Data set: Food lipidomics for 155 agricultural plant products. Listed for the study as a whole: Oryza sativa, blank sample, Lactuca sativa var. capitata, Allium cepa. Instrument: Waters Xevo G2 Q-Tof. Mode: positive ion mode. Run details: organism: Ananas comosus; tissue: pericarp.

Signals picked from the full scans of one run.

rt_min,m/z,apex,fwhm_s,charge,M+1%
0.43,237.1850,3.7e2,3,-,-
0.44,197.0014,7.2e2,2,-,-
0.44,188.9574,1.2e3,2,-,-
0.44,662.3337,5.4e2,3,-,-
0.45,639.4385,7.3e2,2,-,-
0.45,681.4481,4.0e2,3,-,-
0.45,639.4173,6.5e2,2,1,54
0.45,190.9601,6.1e2,5,-,-
0.46,884.4893,5.0e2,2,-,-
0.46,228.1944,1.1e3,2,-,-
0.46,1420.6865,7.4e2,1,-,-
0.46,680.4235,6.8e2,2,-,-
0.46,149.9330,6.8e2,4,-,-
0.46,273.1890,4.6e2,2,-,-
0.47,722.4636,9.9e2,2,-,-
0.47,171.1513,6.7e2,3,-,-
0.47,662.8389,6.3e2,1,-,-
0.47,193.1584,4.4e2,3,-,-
0.48,307.0973,4.6e2,2,-,-
0.48,722.4371,7.8e2,5,-,-
0.48,144.9815,4.5e2,3,-,-
0.48,391.2910,4.4e2,2,-,-
0.48,455.3467,4.2e2,2,-,-
0.48,647.3317,4.0e2,2,-,-
0.49,211.1707,6.7e2,2,-,-
0.49,970.5082,4.4e2,2,-,-
0.50,320.1901,5.2e2,2,-,-
0.50,228.1965,1.1e3,3,1,10
0.50,680.4313,6.2e2,3,-,-
0.50,926.5172,7.0e2,7,-,-
0.50,647.3426,3.9e2,4,-,-
0.51,149.0237,6.9e2,3,-,-
0.51,739.4466,6.1e2,1,-,-
0.51,139.0398,3.8e2,2,-,-
0.52,182.9809,3.7e2,3,-,-
0.52,738.4236,6.7e2,2,-,-
0.52,177.0487,5.4e2,2,-,-
0.52,723.4517,4.3e2,5,-,-
0.53,188.9545,5.6e2,3,-,-
0.53,926.5274,3.8e2,2,-,-
0.54,228.1924,7.2e2,1,-,-
0.54,190.9525,5.0e2,2,-,-
0.54,952.5222,4.4e2,2,-,-
0.54,170.1257,6.4e2,3,-,-
0.54,193.1597,3.9e2,1,-,-
0.55,720.8535,7.7e2,2,-,-
0.55,680.4217,6.1e2,2,-,-
0.55,721.8318,4.7e2,2,2,81
0.55,739.4546,3.8e2,4,-,-
0.55,149.9299,1.1e3,6,-,-
0.55,970.5277,3.8e2,7,-,-
0.56,723.4281,5.0e2,2,-,-
0.56,255.1592,4.8e2,4,-,-
0.56,455.3529,4.3e2,3,-,-
0.56,129.0964,4.2e2,2,-,-
0.56,171.1490,9.1e2,4,-,-
0.56,383.0771,6.7e2,5,-,-
0.56,190.9600,5.6e2,2,-,-
0.56,320.1924,5.5e2,2,-,-
0.56,219.1711,4.1e2,3,-,-
0.57,722.4491,1.4e3,5,-,-
0.57,267.1850,1.2e3,2,-,-
0.57,738.4429,1.2e3,9,-,-
0.58,185.1046,4.6e2,2,-,-
0.58,249.2050,1.4e3,5,-,-
0.58,969.5271,1.2e3,8,-,-
0.58,111.0933,5.3e2,1,-,-
0.59,856.5091,9.5e2,8,-,-
0.59,720.3393,6.4e2,2,-,-
0.60,722.4404,7.5e2,7,-,-
0.60,301.2118,4.4e2,1,-,-
0.60,199.1670,4.1e2,2,-,-
0.60,726.8517,7.1e2,1,-,-
0.60,190.9576,7.0e2,7,-,-
0.60,207.1640,5.5e2,1,-,-
0.60,188.9515,4.2e2,3,-,-
0.60,182.9815,4.2e2,3,-,-
0.60,705.3464,3.8e2,1,-,-
0.60,708.4116,5.4e2,1,-,-
0.60,739.4418,4.6e2,3,-,-
0.61,726.3596,1.4e3,5,1,34
0.61,455.3469,3.9e2,2,-,-
0.61,471.3400,4.0e2,3,-,-
0.62,437.3369,4.5e2,3,-,-
0.63,184.1018,6.3e2,3,-,-
0.63,170.1309,5.1e2,1,-,-
0.63,182.9859,4.7e2,6,-,-
0.63,149.0240,3.6e2,4,-,-
0.64,722.4537,7.7e2,3,-,-
0.64,144.9825,3.8e2,8,-,-
0.65,170.1271,6.2e2,6,-,-
0.65,185.1092,4.2e2,3,-,-
0.66,270.2082,1.2e3,5,-,-
0.66,358.0856,3.8e2,2,-,-
0.68,171.1489,6.8e2,3,-,-
0.68,727.3486,4.0e2,4,-,-
0.68,144.9768,3.7e2,1,-,-
0.68,453.3364,4.9e2,1,-,-
0.68,225.1955,3.9e2,3,-,-
0.68,518.3775,3.7e2,2,-,-
0.70,504.3683,5.7e2,4,-,-
0.70,188.9577,7.1e2,7,-,-
0.71,197.0017,5.9e2,8,-,-
0.71,129.0979,3.7e2,1,-,-
0.72,856.4998,7.0e2,2,1,77
0.72,289.2888,3.9e2,2,-,-
0.73,726.3661,9.1e2,2,-,-
0.73,170.1308,6.7e2,4,-,-
0.74,726.8560,9.9e2,7,-,-
0.74,270.1961,7.2e2,2,-,-
0.74,171.1518,5.4e2,3,-,-
0.74,708.4336,4.3e2,1,-,-
0.75,898.5179,8.9e2,9,-,-
0.75,453.3346,5.1e2,2,-,-
0.75,764.4605,7.8e2,2,-,-
0.76,149.9320,1.2e3,25,-,-
0.76,144.9833,4.8e2,5,-,-
0.76,784.4807,3.7e2,2,-,-
0.77,899.5258,5.5e2,5,-,-
0.77,227.0651,4.0e2,6,-,-
0.77,451.3172,4.3e2,2,-,-
0.79,726.8514,7.3e2,2,-,-
0.79,451.3230,6.7e2,3,-,-
0.81,170.1326,5.1e2,5,-,-
0.82,288.2875,1.0e3,2,-,-
0.82,190.9592,7.3e2,5,-,-
0.82,504.3727,4.8e2,2,-,-
0.83,868.5091,5.1e2,2,-,-
0.83,144.9830,6.0e2,2,-,-
0.84,147.0396,4.6e2,2,-,-
0.84,714.5036,3.6e2,4,-,-
0.85,764.4509,6.0e2,2,-,-
0.86,941.5362,3.8e2,2,-,-
0.87,155.9743,4.1e2,2,-,-
0.88,244.2619,5.3e2,2,-,-
0.88,118.0847,5.0e2,2,-,-
0.89,147.9315,1.3e3,5,-,-
0.89,868.4955,4.8e2,4,-,-
0.90,748.4665,3.7e2,5,-,-
0.91,147.0440,4.9e2,4,-,-
0.91,188.9600,9.5e2,2,-,-
0.92,868.5106,3.8e2,2,-,-
0.93,714.4932,5.7e2,3,-,-
0.93,321.2434,4.3e2,2,-,-
0.93,118.0840,3.7e2,2,-,-
0.94,452.3206,1.6e3,7,-,-
0.94,622.4528,6.7e2,3,-,-
0.94,219.1782,4.6e2,2,-,-
0.95,622.4253,6.6e2,3,-,-
0.95,155.9695,5.0e2,2,-,-
0.96,196.9999,5.0e2,4,-,-
0.96,155.9751,3.9e2,4,-,-
0.96,941.5228,3.8e2,5,-,-
0.97,171.1446,5.9e2,5,-,-
0.97,146.9807,3.9e2,2,-,-
0.98,622.4342,4.8e2,2,-,-
0.99,437.3442,8.7e2,5,-,-
0.99,294.2035,6.5e2,3,-,-
0.99,748.4637,4.3e2,3,-,-
0.99,144.9860,3.6e2,5,-,-
1.00,149.0258,3.7e2,5,-,-
1.00,190.9577,7.3e2,6,-,-
1.01,221.1169,1.2e3,5,-,-
1.02,622.4217,8.9e2,2,-,-
1.02,182.9875,5.5e2,4,-,-
1.03,294.2070,6.1e2,3,-,-
1.03,182.9805,4.8e2,3,-,-
1.04,197.0005,4.2e2,3,-,-
1.05,147.0460,4.7e2,3,-,-
1.06,170.1296,7.7e2,5,-,-
1.06,147.0431,4.0e2,3,-,-
1.06,169.1320,4.0e2,2,-,-
1.06,199.1637,4.8e2,2,-,-
1.06,452.3251,3.6e2,2,-,-
1.07,983.5262,5.1e2,1,-,-
1.07,288.2536,1.5e3,7,-,-
1.07,182.9851,4.3e2,2,-,-
1.07,910.4820,3.6e2,1,-,-
1.08,391.2762,4.8e2,3,-,-
1.08,289.2514,3.9e2,2,-,-
1.09,982.5295,8.7e2,3,1,71
1.09,149.0244,5.3e2,3,-,-
1.09,197.0059,4.0e2,4,-,-
1.10,171.1504,8.8e2,6,-,-
1.12,982.5189,1.2e3,2,1,47
1.12,144.9845,4.5e2,2,-,-
1.13,301.2136,6.4e2,1,-,-
1.13,910.5061,4.2e2,6,-,-
1.13,197.0013,4.4e2,3,-,-
1.15,188.9592,9.5e2,6,-,-
1.15,139.0432,4.4e2,2,-,-
1.16,982.5338,1.0e3,2,-,-
1.16,149.9360,5.9e2,2,-,-
1.17,149.9300,5.8e2,3,-,-
1.18,155.9739,4.1e2,6,-,-
1.18,147.9316,1.1e3,2,-,-
1.20,149.0266,7.2e2,1,-,-
1.20,171.1538,4.1e2,3,-,-
1.20,144.9839,8.5e2,1,-,-
1.21,171.1483,7.5e2,2,-,-
